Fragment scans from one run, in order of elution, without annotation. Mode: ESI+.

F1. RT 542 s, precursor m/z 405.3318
195.0513: 17
200.9576: 19
201.1552: 20
203.7690: 18
219.2111: 17
259.2537: 22
260.2963: 26
294.1990: 18
403.3173: 19
405.3337: 100

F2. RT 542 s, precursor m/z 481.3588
161.1270: 48
349.8082: 38
365.2832: 100
374.7424: 35
380.2955: 35
407.2852: 75
423.3194: 35
424.3316: 47
441.2896: 37
479.3597: 38

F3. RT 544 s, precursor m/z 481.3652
139.1491: 20
218.1277: 16
285.1746: 18
365.2853: 32
366.2856: 27
368.9467: 21
423.3237: 35
424.3333: 40
446.4350: 19
481.3620: 100

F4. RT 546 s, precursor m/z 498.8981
158.9641: 12
226.9498: 100
283.2857: 10
294.9466: 16
362.9263: 40
366.2834: 10
430.9153: 12
495.8575: 10
496.2830: 11
497.3574: 22

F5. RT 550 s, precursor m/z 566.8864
90.9763: 21
158.9621: 30
189.0191: 20
226.9508: 82
240.1691: 21
297.2376: 25
362.9273: 88
430.9184: 100
431.9285: 27
502.0451: 25

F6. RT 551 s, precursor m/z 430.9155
154.9742: 10
184.8964: 10
226.9518: 100
227.9509: 10
272.0694: 7
294.9330: 8
362.9225: 17
429.1247: 10
429.3268: 7
429.3597: 10

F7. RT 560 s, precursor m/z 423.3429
184.8854: 9
190.9394: 16
226.9514: 8
281.2822: 9
320.9396: 9
321.7567: 11
381.6543: 10
408.3710: 15
421.1877: 10
423.3460: 100

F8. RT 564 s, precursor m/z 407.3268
226.9477: 20
270.9743: 9
294.9367: 15
336.9300: 18
362.3402: 15
403.0145: 13
405.2246: 5
407.3283: 100

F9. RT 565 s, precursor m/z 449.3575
107.9668: 30
180.9826: 22
226.9483: 20
259.0265: 49
323.8744: 28
362.9279: 21
382.3009: 24
430.9868: 21
447.3628: 24
449.3566: 100

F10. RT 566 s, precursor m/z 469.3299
132.9857: 42
270.3261: 46
337.6502: 46
429.3191: 42
459.5159: 62
466.3677: 100
467.1716: 44
467.2834: 45
467.3705: 97
467.8257: 45

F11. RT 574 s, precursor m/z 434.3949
112.0141: 54
126.8924: 68
217.0215: 60
226.9482: 95
228.9262: 62
228.9472: 88
244.8780: 60
364.9445: 89
431.3717: 75
434.3975: 100

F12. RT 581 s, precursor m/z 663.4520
307.1136: 72
327.0750: 100
335.0768: 77
444.2682: 72
496.2708: 72
607.4056: 70
659.4472: 80
659.8051: 70
660.4767: 84
661.5631: 72

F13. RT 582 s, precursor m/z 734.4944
226.9507: 42
362.9256: 65
430.9239: 61
670.4459: 39
698.4771: 100
698.9794: 53
699.4957: 49
702.9414: 37
730.9985: 40
731.5098: 35

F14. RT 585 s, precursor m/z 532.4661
218.8866: 18
226.9548: 39
243.9437: 24
251.0449: 19
331.1096: 22
349.4205: 34
508.2675: 28
530.4156: 30
530.4982: 21
532.4672: 100

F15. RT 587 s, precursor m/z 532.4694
226.9551: 28
227.9566: 27
270.9738: 24
286.9314: 22
294.9377: 22
299.1841: 23
400.3307: 26
496.8319: 23
529.4313: 36
532.4686: 100

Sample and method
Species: Homo sapiens
Instrument: maXis
Preparation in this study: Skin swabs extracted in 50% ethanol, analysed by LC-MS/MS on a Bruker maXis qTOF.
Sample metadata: time: day 10; material: facial skin swab
Dataset: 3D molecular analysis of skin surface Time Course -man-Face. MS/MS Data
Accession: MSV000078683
